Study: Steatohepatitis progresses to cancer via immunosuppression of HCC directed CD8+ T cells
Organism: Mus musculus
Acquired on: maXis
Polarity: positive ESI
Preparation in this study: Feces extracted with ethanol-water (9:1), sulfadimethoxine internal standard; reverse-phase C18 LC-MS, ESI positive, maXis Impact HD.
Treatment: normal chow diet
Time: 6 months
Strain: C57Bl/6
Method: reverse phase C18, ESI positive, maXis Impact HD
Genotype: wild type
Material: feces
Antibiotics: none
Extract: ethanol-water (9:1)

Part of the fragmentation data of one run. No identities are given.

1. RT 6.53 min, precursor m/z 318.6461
strong (>30%): 256.1494 264.0154 265.1642 282.0251 282.2883 286.1747 306.1917 315.1921
medium (5-30%): 121.1011 175.1480 191.1806 220.0242 253.1515 262.1437 268.1888 281.1424 294.1579 294.6881 296.6755 297.1568 300.2896 302.1683

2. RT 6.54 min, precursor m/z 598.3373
strong (>30%): 162.0545 208.0585 355.2598
medium (5-30%): 146.0576 159.1226 163.0560 190.0486 209.0592 356.2649 373.2657 575.3254 580.3201 598.3339
weak (<5%): 133.0972 140.0684 173.1281 191.0529 511.3087 529.3238 547.3228 563.3201 577.3222

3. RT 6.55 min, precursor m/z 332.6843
strong (>30%): 218.1500 227.1497 240.1455 249.1523 262.1377 271.1436 280.1479 289.1534
medium (5-30%): 145.1005 175.1097 187.0214 228.1455 231.1357 239.1349 241.1380 254.1354 278.2062 295.1200 310.1878 320.1676 321.1764 329.1663

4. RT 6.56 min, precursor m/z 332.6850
strong (>30%): 227.1526 240.1443 249.1471 262.1436 271.1442 312.1728
medium (5-30%): 121.0984 133.1004 149.0596 187.0258 189.1607 201.1621 218.1429 231.1354 272.1452 281.1496 289.1577 296.1263 309.1338 321.1760 321.6761 323.1685

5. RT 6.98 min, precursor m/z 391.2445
strong (>30%): 391.2446
weak (<5%): 118.9247 132.0650 141.1226 164.0775 175.1441 199.0251 200.1763 205.1920 241.9970 307.2379 309.2604 314.7123 334.7068 343.2222 361.1834 369.7177 379.7081 380.7268 381.2614 389.2392 389.3221

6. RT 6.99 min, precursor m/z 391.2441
strong (>30%): 391.2445
weak (<5%): 116.0618 120.0771 149.0192 155.0776 156.0764 168.1059 190.0808 203.1774 206.1522 215.1441 249.1201 252.0377 262.2257 281.1333 330.2966 343.2330 344.1870 354.2693 368.1609 371.6676 389.2490

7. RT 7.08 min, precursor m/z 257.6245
strong (>30%): 136.9297 154.9401 172.9515 190.9626 228.9735
medium (5-30%): 83.0864 99.9893 118.9195 142.9566 163.0755 191.9651 192.9324 192.9554 196.1770 208.9785 210.9677 214.9885 224.1463 239.1440 246.1402 246.9955 254.0174

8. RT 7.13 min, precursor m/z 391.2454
strong (>30%): 391.2447
medium (5-30%): 338.1896 347.1966 347.6953 358.7065 359.2096
weak (<5%): 87.0320 102.9673 120.9945 158.9957 175.1507 177.0058 184.0678 205.1882 217.1937 329.1893 349.7020 355.2371 359.7106 369.0908 370.2352 389.2216

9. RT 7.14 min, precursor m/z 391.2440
strong (>30%): 347.1964 347.6991 358.7047 391.2453
medium (5-30%): 158.9944 173.1277 177.0075 189.1631 201.1604 338.1919 338.6945 349.6983 359.2084 359.7032
weak (<5%): 163.1475 170.9950 191.1185 191.1774 258.2322 348.1967 361.2112 389.2543

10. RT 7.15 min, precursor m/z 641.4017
strong (>30%): 641.4005
medium (5-30%): 638.3982 638.8979 639.3998
weak (<5%): 120.0802 152.0696 175.1502 189.1633 215.1317 217.1170 277.2088 330.3716 333.1950 370.4214 393.3381 411.3556 537.3286 573.3452 574.3467 592.4204 597.3570 638.3318

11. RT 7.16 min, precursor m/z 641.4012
strong (>30%): 641.4029
medium (5-30%): 134.0578 638.3932 638.8949 639.3994
weak (<5%): 121.0649 152.0692 166.1259 192.9483 235.1326 264.1224 313.2826 319.2203 345.1972 463.2542 469.1903 573.3387 633.8094 638.3226 638.4741 639.3492 639.5576

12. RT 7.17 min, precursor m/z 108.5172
strong (>30%): 87.0043 93.0418 96.0087
medium (5-30%): 104.0398
